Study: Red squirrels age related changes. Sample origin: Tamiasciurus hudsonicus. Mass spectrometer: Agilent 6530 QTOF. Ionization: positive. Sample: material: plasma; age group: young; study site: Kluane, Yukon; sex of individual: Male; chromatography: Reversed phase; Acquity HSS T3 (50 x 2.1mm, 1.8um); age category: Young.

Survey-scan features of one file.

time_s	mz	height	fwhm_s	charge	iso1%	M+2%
1308	311.215	4.5e3	4	-	-	-
1308	168.098	3.7e3	3	-	-	-
1308	595.412	3.2e3	3	-	-	-
1309	357.279	5.0e3	4	1	25	-
1309	415.287	4.5e3	3	1	34	-
1309	331.228	2.8e3	3	-	-	-
1309	305.245	3.9e3	3	1	25	-
1309	455.291	3.3e3	4	-	-	-
1309	601.407	2.9e3	3	1	43	-
1310	337.200	1.4e4	3	-	-	-
1310	557.442	1.4e4	3	1	35	-
1310	263.236	1.1e4	4	-	-	-
1310	307.226	6.7e3	5	1	21	-
1310	402.240	6.4e3	4	-	-	-
1310	303.233	4.7e3	3	-	-	-
1310	355.183	4.5e3	4	-	-	-
1310	641.470	4.0e3	2	-	-	-
1310	417.268	3.6e3	9	-	-	-
1310	369.384	3.4e3	5	-	-	-
1310	647.382	2.7e3	3	1	49	-
1310	432.290	2.7e3	3	-	-	-
1310	506.325	1.4e4	3	1	35	-
1310	239.133	1.3e4	3	-	-	-
1310	439.310	1.2e4	3	1	30	-
1310	327.151	1.2e4	4	1	22	-
1310	528.309	9.7e3	3	1	43	-
1310	564.308	8.9e3	3	-	-	-
1310	597.405	8.9e3	3	1	43	-
1310	285.138	8.6e3	3	-	-	-
1310	383.221	8.1e3	4	-	-	-
1310	296.132	7.6e3	4	-	-	-
1310	603.421	4.9e3	2	-	-	-
1310	356.279	4.7e3	3	-	-	-
1310	410.324	4.5e3	4	-	-	-
1310	307.121	4.0e3	3	-	-	-
1310	245.149	3.9e3	2	-	-	-
1310	140.584	3.7e3	3	-	-	-
1310	271.158	3.3e3	3	-	-	-
1310	480.335	3.1e3	3	-	-	-
1310	300.130	2.9e3	5	-	-	-
1311	298.134	7.2e3	4	-	-	-
1311	543.325	6.3e3	3	-	-	-
1311	314.269	2.8e3	4	-	-	-
1311	598.266	7.3e3	4	1	35	-
1311	897.572	4.8e3	3	-	-	-
1311	426.755	4.1e3	4	-	-	-
1311	592.251	3.4e3	3	1	46	-
1311	756.450	3.1e3	3	-	-	-
1311	447.763	3.0e3	3	-	-	-
1312	286.627	5.4e3	6	2	39	-
1312	602.278	5.2e3	4	1	43	17
1312	104.107	3.8e3	6	-	-	-
1312	795.953	1.8e4	3	2	86	-
1312	798.960	6.5e3	3	2	96	-
1312	546.784	6.2e3	3	2	94	-
1312	556.280	5.8e3	5	1	43	22
1312	548.287	4.4e3	3	2	64	-
1312	804.939	4.0e3	3	1	71	-
1312	544.779	3.8e3	4	-	-	-
1312	803.937	3.0e3	2	2	74	-
1313	287.626	9.9e3	4	2	32	-
1313	504.307	7.7e3	7	-	-	-
1313	545.283	7.4e3	2	2	46	-
1313	288.624	4.4e3	4	1	22	-
1313	427.764	9.1e3	5	2	60	-
1313	993.591	8.1e3	3	1	56	24
1313	286.625	5.8e3	6	-	-	-
1314	263.232	5.2e3	4	-	-	-
1314	516.775	5.1e3	2	-	-	-
1314	525.792	2.7e3	4	2	56	-
1314	311.220	8.4e3	4	-	-	-
1314	263.165	7.3e3	3	-	-	-
1314	525.300	4.1e3	5	-	-	-
1315	257.615	4.8e3	3	-	-	-
1315	301.216	4.2e3	5	-	-	-
1315	293.212	4.1e3	3	-	-	-
1315	237.148	1.1e4	3	1	15	-
1315	439.319	3.2e3	4	1	36	-
1315	407.274	3.0e3	3	-	-	-
1316	381.261	9.2e3	5	-	-	-
1316	429.298	5.6e3	3	-	-	-
1316	239.196	4.4e3	4	-	-	-
1316	485.321	3.4e3	5	1	32	-
1316	475.309	2.9e3	4	-	-	-
1316	266.639	8.1e3	6	2	34	-
1316	307.236	2.8e3	5	-	-	-
1317	305.247	1.4e4	5	1	24	-
1317	368.279	8.1e3	4	-	-	-
1317	351.255	6.7e3	5	1	28	-
1317	309.235	6.7e3	4	1	19	-
1317	442.389	6.1e3	4	-	-	-
1317	365.265	5.6e3	5	1	33	-
1317	315.232	5.6e3	3	-	-	-
1317	195.132	5.1e3	4	-	-	-
1317	433.299	4.2e3	3	-	-	-
1317	389.208	4.1e3	4	1	23	-
1317	448.206	3.8e3	3	-	-	-
1317	395.232	3.5e3	4	-	-	-
1317	343.227	2.9e3	5	-	-	-
1317	455.283	1.1e4	4	1	29	-
1317	215.617	2.8e3	3	-	-	-
1318	453.301	9.9e3	3	-	-	-
1318	489.319	5.6e3	4	1	26	-
1318	503.336	3.9e3	4	-	-	-
1318	409.293	3.9e3	6	-	-	-
1318	126.985	3.5e3	3	-	-	-
1318	116.986	3.3e3	8	-	-	-
1318	402.355	2.9e3	3	-	-	-
1318	317.215	2.7e3	3	-	-	-
1318	141.959	9.3e3	14	-	-	-
1318	435.306	8.2e3	4	-	-	-
1318	99.969	6.1e3	14	-	-	-
1318	475.305	4.6e3	6	-	-	-
1318	279.229	4.5e3	5	-	-	-
1318	459.306	4.2e3	5	1	31	-
1319	473.288	6.4e3	4	1	29	-
1319	976.622	8.8e3	3	1	61	-
1319	341.265	7.5e3	8	-	-	-
1319	892.567	7.4e3	4	-	-	-
1319	600.282	4.4e3	2	-	-	-
1320	604.294	5.1e3	4	-	-	-
1320	992.617	4.7e3	3	1	77	-
1320	558.295	4.1e3	4	-	-	-
1320	288.633	1.6e4	4	2	35	-
1320	801.986	1.4e4	3	2	91	-
1320	287.634	7.8e3	4	2	37	-
1320	289.633	7.7e3	4	1	23	-
1320	807.964	5.9e3	3	2	63	-
1320	806.963	3.7e3	3	2	69	-
1320	287.135	3.5e3	4	-	-	-
1320	547.799	3.4e3	3	-	-	-
1320	271.658	2.9e3	4	-	-	-
1320	610.308	2.8e3	4	1	38	-
1320	605.289	2.8e3	4	-	-	-
1321	798.976	1.8e4	3	2	93	-
1321	548.300	1.2e4	3	2	63	-
1321	546.797	4.4e3	3	-	-	-
1321	270.279	3.5e3	4	-	-	-
1321	810.975	4.9e3	3	2	92	-
1321	779.968	3.7e3	3	2	86	-
1322	551.313	9.9e3	3	2	56	-
1322	997.623	9.9e3	3	1	56	-
1322	560.302	3.3e3	4	-	-	-
1322	559.298	3.1e3	4	-	-	-
1322	529.292	2.8e3	3	2	62	-
1322	300.634	4.1e3	4	2	44	-
1322	963.633	3.3e3	3	1	61	-
1322	563.311	2.9e3	2	2	66	-
1322	299.635	2.8e3	3	-	-	-
1322	290.135	2.7e3	5	-	-	-
1323	260.639	1.3e4	4	2	24	-
1323	382.273	9.8e3	5	1	23	-
1323	501.284	6.8e3	3	-	-	-
1323	361.235	6.6e3	5	-	-	-
1323	258.624	6.4e3	4	2	34	-
1323	519.321	3.7e3	3	-	-	-
1323	590.321	1.0e4	3	1	35	12
1323	487.322	3.7e3	7	-	-	-
1323	303.647	2.7e3	3	-	-	-
1324	385.291	1.8e4	5	1	25	-
1324	524.278	1.2e4	3	-	-	-
1324	454.330	7.5e3	3	-	-	-
1324	526.297	1.3e4	3	-	-	-
1324	270.623	5.2e3	3	2	32	-
1324	531.346	4.2e3	3	-	-	-
1324	525.287	4.1e3	3	-	-	-
1324	476.312	3.5e3	4	-	-	-
1325	257.211	1.3e4	2	1	18	-
1325	508.340	6.7e3	4	1	44	-
1325	530.321	4.3e3	3	-	-	-
1325	527.307	3.9e3	4	-	-	-
1325	371.264	3.3e3	3	1	39	-
1325	101.965	2.7e3	6	-	-	-
1325	143.959	1.8e4	14	-	-	-
1325	184.986	1.4e4	14	1	9	46
1325	145.954	7.2e3	14	-	-	-
1325	493.317	6.8e3	4	-	-	-
1325	140.994	6.1e3	6	-	-	-
1325	407.335	6.0e3	4	1	28	-
1325	307.229	4.8e3	3	-	-	-
1325	421.291	4.6e3	3	1	36	-
1325	319.228	3.7e3	3	-	-	-
1326	297.243	1.8e4	3	-	-	-
1326	424.364	8.7e3	5	1	32	-
1326	329.266	7.5e3	2	-	-	-
1326	457.294	6.9e3	4	1	29	-
1326	398.362	6.2e3	3	-	-	-
1326	412.204	5.0e3	2	-	-	-
1326	489.319	4.6e3	4	1	28	72
1326	534.353	4.2e3	4	-	-	-
1326	315.252	3.8e3	2	-	-	-
1326	245.159	3.0e3	3	-	-	-
1326	556.337	2.9e3	4	-	-	-
1326	299.258	1.2e4	3	1	20	-
1326	451.363	7.3e3	3	-	-	-
1326	415.288	5.1e3	4	-	-	-
1326	436.769	4.8e3	2	-	-	-
1327	288.634	1.5e4	3	-	-	-
1327	512.416	1.2e4	3	1	37	-
1327	289.633	7.4e3	3	-	-	-
1327	287.634	7.2e3	3	2	39	-
1327	287.134	4.0e3	2	-	-	-
1327	540.814	3.1e3	9	-	-	-
1327	978.634	2.8e3	3	-	-	-
1327	548.299	1.9e4	3	2	52	-
1327	807.964	9.8e3	3	2	90	-
1327	801.985	9.5e3	2	2	82	-
1327	549.799	5.2e3	3	2	91	-
1327	806.964	4.8e3	3	2	92	-
1327	547.798	4.4e3	3	-	-	-
1328	819.962	2.8e3	5	-	-	-
1329	810.976	6.0e3	5	2	95	-
1330	283.263	1.5e4	8	1	22	-
1330	561.396	1.1e4	6	1	34	-
1330	551.313	9.4e3	4	2	69	-
1330	955.579	9.2e3	3	1	53	19
1330	560.301	3.6e3	8	2	56	-
1331	979.576	7.6e3	2	1	58	-
1331	605.423	5.7e3	4	1	34	-
1331	456.404	5.2e3	5	-	-	-
1331	590.322	4.7e3	8	-	-	-
1331	556.441	3.3e3	5	1	40	-
1331	524.283	1.3e4	3	1	33	-
1331	530.792	3.6e3	4	-	-	-
1331	535.332	2.8e3	4	-	-	-
1332	534.353	9.2e3	4	-	-	-
1332	995.615	8.8e3	3	1	49	-
1332	515.310	7.8e3	3	2	51	-
1332	419.279	7.7e3	5	1	23	-
1332	536.302	6.2e3	4	2	56	-
1332	787.480	5.0e3	4	2	52	-
1332	506.296	4.8e3	4	-	-	-
1332	269.247	4.8e3	5	-	-	-
1332	774.977	4.1e3	3	1	45	-
1332	765.964	4.0e3	4	1	41	-
1332	297.149	3.0e3	3	-	-	-
1332	291.647	6.7e3	6	2	38	-
1332	281.247	4.3e3	3	-	-	-
1332	258.624	4.2e3	5	2	30	-
1332	276.633	4.1e3	3	-	-	-
1332	537.301	4.1e3	4	2	51	-
1332	556.339	3.3e3	6	1	42	-
1333	454.295	1.3e4	4	1	32	-
1333	868.568	6.3e3	3	1	49	34
1333	458.348	5.0e3	4	-	-	-
1333	916.621	3.7e3	2	1	54	-
1333	531.325	5.9e3	3	1	44	35
1333	421.294	4.7e3	5	1	38	-
1333	892.566	4.0e3	3	1	56	-
1333	375.251	3.1e3	6	-	-	-
1333	485.343	3.0e3	2	-	-	-
1333	273.649	2.8e3	4	-	-	-
1333	381.298	2.7e3	2	-	-	-
1334	373.237	8.7e3	4	1	28	-
1334	251.164	8.3e3	3	-	-	-
1334	303.197	7.9e3	3	-	-	-
1334	353.176	3.5e3	3	-	-	-
1334	297.244	2.8e3	5	-	-	-
1334	600.279	2.7e3	6	-	-	-
1335	415.321	1.1e4	3	1	32	-
1335	141.960	8.2e3	6	-	-	-
1335	437.305	6.7e3	3	1	36	-
1335	475.307	5.3e3	5	-	-	-
1335	882.582	5.2e3	4	-	-	-
1335	461.777	3.6e3	3	-	-	-
1335	529.367	3.4e3	3	-	-	-
1335	590.425	1.0e4	4	1	40	-
1335	145.955	7.6e3	6	-	-	-
1335	292.654	6.9e3	4	-	-	-
1335	333.245	4.6e3	5	-	-	-
1335	329.249	3.8e3	4	-	-	-
1335	573.394	3.5e3	4	-	-	-
1335	481.341	2.7e3	4	-	-	-
1335	101.965	2.7e3	6	-	-	-
1335	465.312	2.7e3	5	-	-	-
1335	293.234	2.7e3	2	-	-	-
1336	184.986	1.7e4	6	-	-	-
1336	331.227	1.2e4	3	-	-	-
1336	382.294	9.2e3	3	-	-	-
1336	366.272	8.7e3	3	-	-	-
1336	309.241	8.3e3	6	-	-	-
1336	186.981	7.7e3	5	-	-	-
1336	485.326	7.5e3	2	-	-	-
1336	99.970	7.4e3	6	-	-	-
1336	140.994	6.3e3	6	-	-	-
1336	503.335	6.1e3	3	-	-	-
1336	355.283	6.0e3	4	1	34	-
1336	435.308	5.6e3	3	-	-	-
1336	403.221	5.5e3	4	-	-	-
1336	468.351	5.1e3	3	-	-	-
1336	311.255	4.6e3	4	-	-	-
1336	299.258	4.0e3	7	1	28	-
1336	202.112	3.7e3	3	-	-	-
1336	401.269	3.5e3	3	-	-	-
1336	421.189	3.4e3	3	-	-	-
1336	357.242	3.3e3	4	-	-	-
1336	491.331	2.9e3	3	-	-	-
1336	116.986	2.9e3	6	-	-	-
1336	351.253	2.7e3	5	-	-	-
1336	634.452	9.5e3	3	1	39	12
1336	640.409	9.0e3	4	1	32	-
1336	355.280	7.0e3	5	1	29	-
1336	305.246	6.9e3	6	-	-	-
1336	678.474	6.2e3	3	1	53	-
1336	281.246	6.2e3	4	1	19	-
1336	561.383	4.7e3	4	-	-	-
1336	510.349	4.0e3	7	-	-	-
1336	439.319	3.9e3	2	-	-	-
1336	883.586	2.7e3	3	-	-	-
1337	683.434	1.9e4	3	1	39	13
1337	727.459	1.2e4	3	1	42	-
1337	449.777	6.6e3	2	-	-	-
1337	580.296	4.6e3	2	-	-	-
1337	722.502	3.9e3	2	-	-	-
1337	536.297	3.0e3	2	2	63	-
1337	524.801	1.3e4	5	2	102	-
1337	276.634	1.2e4	7	2	28	-
1337	765.984	1.2e4	4	1	42	-
1337	771.479	9.5e3	4	-	-	-
1337	277.633	5.8e3	3	-	-	-
1337	275.634	4.9e3	3	-	-	-
1337	522.796	4.6e3	2	-	-	-
1337	523.798	4.2e3	5	-	-	-
1337	298.147	4.1e3	3	-	-	-
1337	571.360	4.1e3	4	-	-	-
1337	297.651	3.0e3	6	-	-	-
1337	598.267	2.8e3	8	-	-	-
1338	771.963	1.3e4	4	1	70	-
1338	770.963	5.1e3	4	-	-	-
1338	815.513	3.9e3	5	1	51	17
1338	770.466	3.0e3	5	-	-	-
1338	478.328	5.8e3	3	1	36	-
1340	971.609	6.9e3	3	1	61	26
1340	775.983	5.4e3	3	2	94	-
1340	537.307	4.1e3	4	2	50	-
1340	516.815	3.0e3	6	-	-	-
1340	538.309	2.9e3	6	-	-	-
1340	784.971	2.7e3	3	2	81	-
1341	975.639	9.9e3	3	1	54	25
1341	297.147	8.6e3	7	-	-	-
1341	476.276	8.0e3	3	-	-	-
1341	787.983	7.4e3	3	2	78	-
1341	239.200	4.1e3	3	-	-	-
1341	468.345	3.9e3	5	-	-	-
1341	298.145	3.7e3	5	-	-	-
1341	796.970	3.3e3	4	2	81	-
1341	998.630	2.9e3	3	-	-	-
1341	790.990	3.5e3	3	2	97	-
1342	549.334	7.0e3	4	-	-	-
1342	511.357	4.4e3	3	-	-	-
1342	549.806	4.3e3	4	-	-	-
1342	942.636	3.7e3	3	1	66	32
1342	813.493	3.1e3	4	-	-	-
1342	301.641	8.3e3	4	2	40	-
1342	565.329	7.2e3	3	2	62	-
1342	355.282	6.2e3	5	1	26	-
1342	302.640	3.9e3	3	-	-	-
1342	462.300	3.6e3	3	-	-	-
1342	300.642	3.3e3	4	-	-	-
1342	425.324	3.0e3	2	-	-	-
1342	574.320	2.8e3	4	-	-	-
1343	534.354	1.6e4	3	1	30	-
1343	341.266	1.0e4	3	1	25	-
1343	526.296	7.7e3	3	-	-	-
1343	355.281	6.2e3	4	1	26	-
1343	447.309	4.9e3	3	-	-	-
1343	433.302	4.1e3	3	-	-	-
1343	411.320	3.4e3	3	-	-	-
1343	586.308	3.2e3	4	-	-	-
1343	309.136	3.0e3	3	-	-	-
1343	184.985	1.8e4	5	-	-	-
1343	84.960	1.7e4	4	-	-	-
1343	399.308	1.4e4	4	1	23	-
1343	385.293	1.4e4	3	1	24	-
1343	443.334	1.2e4	5	1	26	-
1343	304.656	9.5e3	3	-	-	-
1343	487.358	9.4e3	5	1	34	-
1343	321.240	9.1e3	3	-	-	-
1343	556.337	7.1e3	3	-	-	-
1343	141.960	6.5e3	5	-	-	-
1343	140.995	6.2e3	5	-	-	-
1343	299.257	4.9e3	3	-	-	-
1343	349.272	4.7e3	2	-	-	-
1343	309.250	4.6e3	3	-	-	-
1343	323.254	4.2e3	3	-	-	-
1343	575.409	4.1e3	8	1	43	-
1343	283.263	3.4e3	3	-	-	-
1343	101.965	2.9e3	5	-	-	-
1343	305.242	2.8e3	4	-	-	-
1343	142.989	2.7e3	6	-	-	-
1344	529.331	1.2e4	2	1	24	-
1344	335.256	8.8e3	4	-	-	-
1344	145.954	8.7e3	5	-	-	-
1344	507.364	7.0e3	2	-	-	-
1344	371.296	3.6e3	3	-	-	-
1344	619.438	3.1e3	7	1	46	-
1344	311.255	2.9e3	5	-	-	-
1344	116.986	2.7e3	5	-	-	-
1344	429.317	1.5e4	3	1	29	-
1344	531.383	5.4e3	6	-	-	-
